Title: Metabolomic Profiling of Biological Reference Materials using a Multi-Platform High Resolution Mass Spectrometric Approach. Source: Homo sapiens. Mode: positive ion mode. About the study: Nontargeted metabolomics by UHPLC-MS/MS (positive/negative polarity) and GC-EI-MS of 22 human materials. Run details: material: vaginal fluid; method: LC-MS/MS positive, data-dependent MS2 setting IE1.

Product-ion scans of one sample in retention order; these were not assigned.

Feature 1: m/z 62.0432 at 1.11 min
m/z 54.956;2,57.896;2,59.521;4,62.043;100.

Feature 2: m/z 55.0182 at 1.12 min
m/z 51.023;5,53.003;46,53.039;100,55.018;14.

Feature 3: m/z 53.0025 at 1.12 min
m/z 50.015;1,51.023;3,53.003;100.

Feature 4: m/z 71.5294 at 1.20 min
m/z 50.516;4,55.055;12,57.058;5,58.998;24,59.521;100,59.999;5,60.022;21,60.520;21,60.996;4,62.024;2,68.526;43,69.027;11,69.525;10,71.530;16.

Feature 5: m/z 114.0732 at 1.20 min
m/z 55.935;1,68.050;1,72.081;5,72.937;100,73.047;5,86.071;2,90.948;61,91.057;20,108.958;18.

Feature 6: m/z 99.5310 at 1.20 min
m/z 56.965;6,57.935;6,58.998;100,77.008;66,78.997;3,82.014;90,95.019;13,97.008;14.

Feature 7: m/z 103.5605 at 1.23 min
m/z 56.965;32,58.065;2,60.081;1,60.987;1,71.952;7,78.997;3,84.960;100,85.028;3,85.963;4,86.096;3,97.008;22,99.003;1.

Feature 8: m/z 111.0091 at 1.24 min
m/z 56.965;1,59.999;1,68.982;4,69.983;19,78.009;1,83.014;10,86.993;8,87.993;44,95.060;4,100.024;5,101.025;51,105.003;21,106.004;100.

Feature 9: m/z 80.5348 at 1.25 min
m/z 53.003;14,53.039;37,56.965;7,58.961;7,58.998;21,60.022;10,60.958;39,69.024;11,69.027;7,71.029;100,72.028;30,77.008;15,78.029;4,78.997;15.

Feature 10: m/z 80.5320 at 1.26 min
m/z 53.003;10,53.039;37,56.965;7,58.998;18,60.022;10,60.958;39,60.987;7,60.996;4,69.027;9,71.029;100,72.028;31,77.008;9,78.997;20.

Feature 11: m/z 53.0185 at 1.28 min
m/z 50.015;37,51.023;100.

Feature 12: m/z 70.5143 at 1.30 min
m/z 50.516;4,56.965;53,58.505;3,58.998;22,59.521;100,62.024;2,65.521;1,67.510;14,68.526;37.

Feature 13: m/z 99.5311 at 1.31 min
m/z 56.965;5,57.935;5,58.998;95,77.008;46,82.014;100,82.065;3,95.019;9,97.008;8.

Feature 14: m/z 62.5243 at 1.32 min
m/z 50.516;4,58.998;23,59.521;100,59.999;4,60.022;18,60.520;8,60.996;2.

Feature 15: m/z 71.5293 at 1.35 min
m/z 50.516;5,55.055;9,57.058;2,58.998;24,59.521;100,59.999;5,60.022;21,60.520;19,60.996;5,62.024;3,68.527;50,69.027;10,69.525;11,71.530;17.

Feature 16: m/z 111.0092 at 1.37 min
m/z 55.055;1,68.982;2,69.983;10,83.014;5,83.049;1,83.060;2,86.993;6,87.993;27,94.065;1,95.060;13,100.024;4,101.025;46,105.003;20,106.004;100.

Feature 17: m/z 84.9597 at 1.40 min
m/z 56.965;100,71.952;24,74.975;1,84.960;64.

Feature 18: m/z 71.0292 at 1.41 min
m/z 50.516;4,56.965;2,58.998;20,59.521;100,59.999;3,60.022;13,61.328;1,62.024;3,66.529;2,68.526;58,69.027;8,71.029;84.

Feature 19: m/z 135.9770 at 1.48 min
m/z 78.956;10,92.045;5,95.060;100,135.977;11.

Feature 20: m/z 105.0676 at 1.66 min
m/z 59.069;1,60.081;5,61.084;7,69.034;3,69.053;2,70.037;28,87.044;12,87.063;27,88.047;100,95.049;1.

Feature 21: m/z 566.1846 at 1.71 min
m/z 56.050;3,60.045;2,61.040;100,85.028;3,103.050;5,136.043;6,144.066;5,145.049;5,169.060;2,180.087;3,182.048;33,205.082;7,223.092;58,385.144;2.

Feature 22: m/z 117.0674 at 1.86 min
m/z 69.034;3,70.065;28,71.068;100.

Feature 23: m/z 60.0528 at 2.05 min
m/z 60.045;100,60.053;40,60.081;16.

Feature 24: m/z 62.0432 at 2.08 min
m/z 62.037;59,62.043;100.

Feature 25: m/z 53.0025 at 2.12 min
m/z 50.016;1,51.023;1,53.003;100.

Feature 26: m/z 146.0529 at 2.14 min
m/z 74.024;1,81.045;2,85.028;1,86.032;2,100.076;2,102.011;2,117.021;8,129.021;100.

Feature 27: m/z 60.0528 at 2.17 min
m/z 54.006;1,60.053;100.

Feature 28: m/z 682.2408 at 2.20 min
m/z 60.045;32,160.060;10,178.071;100,488.715;1.

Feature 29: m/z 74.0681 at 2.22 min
m/z 54.042;4,55.055;2,55.935;2,56.050;71,56.058;100,57.034;26,57.045;12,62.010;2,63.989;2,74.068;29.

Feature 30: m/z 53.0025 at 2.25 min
m/z 50.015;1,51.023;1,53.003;100.

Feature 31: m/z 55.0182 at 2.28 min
m/z 51.023;6,53.003;43,53.039;100,55.018;38.

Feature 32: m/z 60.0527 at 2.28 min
m/z 54.006;1,60.053;100,60.056;17.

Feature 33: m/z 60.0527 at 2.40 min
m/z 54.006;1,60.053;100.

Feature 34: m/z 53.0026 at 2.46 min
m/z 53.003;100,53.039;12.

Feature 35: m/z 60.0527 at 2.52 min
m/z 60.045;100,60.053;83,60.081;30.

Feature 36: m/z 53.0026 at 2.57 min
m/z 50.015;1,51.023;1,53.003;100.

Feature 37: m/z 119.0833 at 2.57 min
m/z 55.055;3,56.058;11,72.081;27,73.084;100,90.948;1,91.054;2.

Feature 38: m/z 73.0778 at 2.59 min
m/z 53.039;1,54.042;3,55.055;35,56.058;100,57.053;3,57.058;7,58.061;19.

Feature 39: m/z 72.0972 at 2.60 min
m/z 53.039;4,55.055;100,56.050;6,57.058;31.

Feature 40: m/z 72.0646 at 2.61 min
m/z 53.039;4,55.055;100,56.050;6,57.058;32.

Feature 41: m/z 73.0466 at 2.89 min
m/z 53.039;3,55.055;100,56.058;19,57.058;1,58.042;2,58.061;3,61.011;2,62.990;1.

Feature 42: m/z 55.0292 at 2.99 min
m/z 51.023;4,53.003;40,53.039;100.

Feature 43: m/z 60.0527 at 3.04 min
m/z 54.006;1,54.895;1,60.053;100.

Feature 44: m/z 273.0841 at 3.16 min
m/z 56.965;3,130.017;4,137.046;51,148.028;5,155.996;11,174.007;92,183.060;3,192.018;100,199.039;5,210.028;6,217.050;4,227.076;4,234.065;3,245.044;7.

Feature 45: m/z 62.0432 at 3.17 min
m/z 61.072;2,62.037;66,62.043;100.

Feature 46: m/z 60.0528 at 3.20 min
m/z 59.931;2,60.045;100,60.053;77,60.081;54.

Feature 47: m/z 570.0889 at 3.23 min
m/z 172.977;7,190.987;8,240.018;14,253.998;23,256.014;11,259.108;7,285.016;9,286.024;11,300.005;10,312.016;11,313.011;61,314.019;100,346.009;22,496.553;7.

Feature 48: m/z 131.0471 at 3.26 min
m/z 57.053;1,84.044;28,85.048;100.

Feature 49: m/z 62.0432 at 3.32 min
m/z 59.522;3,62.043;100.

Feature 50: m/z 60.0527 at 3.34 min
m/z 59.931;1,60.045;100,60.053;67,60.081;37.

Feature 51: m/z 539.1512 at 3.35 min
m/z 92.080;5,96.884;3,181.137;4,183.797;4,191.875;5,208.057;7,226.069;6,246.041;36,298.089;20,316.100;100,327.085;4,390.351;5,483.552;5,529.471;5.

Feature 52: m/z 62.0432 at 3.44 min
m/z 51.704;2,58.375;2,59.521;3,62.043;100.

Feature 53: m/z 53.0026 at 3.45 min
m/z 50.016;1,51.023;2,53.003;100.

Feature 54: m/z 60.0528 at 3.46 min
m/z 55.945;1,60.053;100.

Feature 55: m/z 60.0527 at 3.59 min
m/z 59.930;1,60.045;84,60.053;100,60.081;43.

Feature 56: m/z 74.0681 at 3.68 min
m/z 54.042;3,55.935;4,56.050;55,56.058;100,57.034;17,57.045;4,62.010;3,74.068;27.

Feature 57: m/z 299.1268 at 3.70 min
m/z 80.087;9,93.980;10,239.064;100,244.995;21,254.069;17,254.255;12.

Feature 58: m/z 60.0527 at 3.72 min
m/z 54.006;1,60.053;100.

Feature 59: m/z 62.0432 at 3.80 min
m/z 57.696;2,59.521;2,62.043;100.

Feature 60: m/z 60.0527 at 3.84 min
m/z 54.006;1,58.075;1,60.053;100.

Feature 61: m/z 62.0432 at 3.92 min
m/z 62.032;13,62.037;69,62.043;100.

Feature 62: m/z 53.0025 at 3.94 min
m/z 50.015;1,51.023;3,53.003;100.

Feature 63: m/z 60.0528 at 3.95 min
m/z 59.931;2,60.045;73,60.053;100,60.081;46.

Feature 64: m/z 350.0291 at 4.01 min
m/z 55.018;6,92.080;8,149.972;16,151.051;6,167.983;30,203.982;26,207.966;60,225.977;11,231.977;10,249.988;100,267.999;16,297.060;6,307.980;9,313.744;6.

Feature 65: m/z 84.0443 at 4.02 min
m/z 56.050;44,84.044;100.

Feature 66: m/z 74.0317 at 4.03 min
m/z 54.042;4,55.935;6,56.021;7,56.050;41,56.058;100,57.034;13,57.045;3,74.032;24.

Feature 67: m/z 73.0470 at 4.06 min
m/z 53.039;6,55.018;15,55.055;100,58.042;2,61.011;3,62.990;2.

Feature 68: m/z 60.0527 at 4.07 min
m/z 54.006;1,60.053;100.

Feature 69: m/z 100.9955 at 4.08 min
m/z 55.018;60,73.028;100,91.039;3.

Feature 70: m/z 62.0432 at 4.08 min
m/z 54.924;2,58.718;2,62.043;100.

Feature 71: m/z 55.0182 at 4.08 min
m/z 51.023;1,53.003;14,53.014;2,53.039;36,55.018;100.

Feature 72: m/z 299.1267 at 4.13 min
m/z 116.966;7,152.966;7,170.977;77,180.947;7,190.828;5,198.972;100,216.984;6,224.116;5,224.987;5,252.983;45,254.069;9,280.978;32.

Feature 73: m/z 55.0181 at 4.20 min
m/z 51.023;6,53.003;41,53.039;100,55.018;42.

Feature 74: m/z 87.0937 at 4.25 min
m/z 53.003;1,54.006;1,56.050;4,57.053;5,57.058;11,58.055;2,58.061;19,58.065;4,59.069;7,68.058;2,69.070;10,70.073;100,72.076;1.

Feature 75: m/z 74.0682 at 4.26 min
m/z 54.042;3,55.054;2,55.935;2,56.050;24,56.058;100,57.034;9,57.045;5,61.011;2,63.989;2,74.068;28.

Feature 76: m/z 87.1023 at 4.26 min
m/z 53.003;1,54.006;1,56.050;3,57.053;5,57.058;11,58.055;2,58.061;17,58.065;3,59.069;6,68.058;2,69.070;9,70.073;91,72.076;1,87.100;100.

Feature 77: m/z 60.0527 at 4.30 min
m/z 59.930;1,60.045;66,60.053;100,60.081;31.

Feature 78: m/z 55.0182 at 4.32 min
m/z 51.023;4,53.003;48,53.039;100,55.018;28.

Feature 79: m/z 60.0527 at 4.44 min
m/z 54.006;1,57.079;1,60.053;100.

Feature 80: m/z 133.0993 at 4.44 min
m/z 69.070;3,70.073;10,86.096;24,87.100;100.

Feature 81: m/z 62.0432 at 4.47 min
m/z 50.367;3,53.599;3,58.665;3,62.043;100.

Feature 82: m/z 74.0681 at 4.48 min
m/z 54.042;2,55.935;4,56.050;32,56.058;100,57.034;11,57.045;4,62.010;2,63.989;1,74.068;30.

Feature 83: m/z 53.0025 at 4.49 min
m/z 50.015;1,51.023;2,53.003;100.

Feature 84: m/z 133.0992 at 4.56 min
m/z 69.070;3,70.073;10,86.096;22,87.100;100.

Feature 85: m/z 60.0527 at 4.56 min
m/z 60.045;70,60.053;100,60.081;44.

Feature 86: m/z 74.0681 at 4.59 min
m/z 54.042;3,55.935;2,56.050;63,56.058;100,57.034;21,57.045;5,62.010;2,74.068;22.

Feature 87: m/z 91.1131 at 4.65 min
m/z 55.935;4,61.011;9,62.990;10,65.039;100,72.937;94,73.047;58,75.026;5,79.021;15,81.000;11,91.113;47.

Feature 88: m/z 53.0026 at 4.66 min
m/z 50.016;1,51.023;2,53.003;100.

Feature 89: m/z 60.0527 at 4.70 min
m/z 60.045;60,60.053;100,60.081;32.

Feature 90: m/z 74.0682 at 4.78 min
m/z 54.042;4,55.054;2,55.934;2,56.050;28,56.058;100,57.034;9,57.045;3,59.045;2,62.990;1,63.989;1,74.068;30.

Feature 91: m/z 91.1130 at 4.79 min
m/z 55.935;5,61.011;10,62.990;12,65.039;53,69.044;4,72.937;100,73.047;73,75.026;5,77.006;4,79.021;22,81.000;14,91.113;31.
